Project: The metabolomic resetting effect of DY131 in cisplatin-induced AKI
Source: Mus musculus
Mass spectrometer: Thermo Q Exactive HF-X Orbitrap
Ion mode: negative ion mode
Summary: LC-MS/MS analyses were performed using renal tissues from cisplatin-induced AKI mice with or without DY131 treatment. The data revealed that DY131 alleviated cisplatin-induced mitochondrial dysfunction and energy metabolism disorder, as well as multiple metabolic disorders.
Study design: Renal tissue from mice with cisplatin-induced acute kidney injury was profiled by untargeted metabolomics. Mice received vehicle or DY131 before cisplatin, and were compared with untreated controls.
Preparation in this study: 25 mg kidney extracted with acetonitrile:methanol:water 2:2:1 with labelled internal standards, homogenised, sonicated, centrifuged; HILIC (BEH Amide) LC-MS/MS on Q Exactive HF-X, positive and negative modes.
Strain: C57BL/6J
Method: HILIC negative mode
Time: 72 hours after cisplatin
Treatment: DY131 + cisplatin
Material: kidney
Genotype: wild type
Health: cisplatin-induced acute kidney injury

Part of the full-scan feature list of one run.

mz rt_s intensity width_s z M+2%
293.063 56 9.9e5 6 - -
842.589 56 4.3e5 16 - -
106.040 57 1.9e6 11 1 -
158.201 57 4.5e5 6 1 -
116.927 57 3.9e5 24 - -
101.023 57 3.5e5 12 - -
167.001 57 2.8e5 5 - -
143.107 58 1.0e6 6 - -
140.985 59 2.7e6 5 - -
358.241 59 3.8e5 4 - -
80.916 60 1.6e7 5 - -
78.918 60 1.3e7 5 - -
129.055 60 2.8e6 6 1 -
783.517 60 5.9e5 5 1 -
797.535 60 4.6e5 4 1 -
293.175 60 4.6e5 5 - -
163.039 60 2.8e5 5 - -
121.039 61 3.8e6 4 1 -
241.072 61 3.7e6 4 - -
764.523 61 1.9e6 6 1 -
766.538 61 1.1e6 7 - -
762.507 61 9.6e5 7 - -
738.508 61 8.4e5 8 1 28
483.115 61 8.3e5 7 1 -
816.577 61 7.8e5 18 - -
771.514 61 6.8e5 4 - -
181.061 61 6.3e5 4 - -
770.509 61 5.5e5 5 - -
295.227 61 5.4e5 4 - -
773.531 62 2.5e6 4 1 -
745.500 62 1.1e6 5 - -
244.137 62 3.9e5 7 1 -
164.034 62 3.4e5 5 - -
844.608 62 2.9e5 18 1 -
309.170 62 2.7e5 6 - -
747.519 63 8.0e6 5 1 13
101.060 63 3.0e5 7 - -
271.227 63 2.6e5 7 - -
145.013 63 1.1e6 7 - -
210.007 63 8.1e5 5 1 -
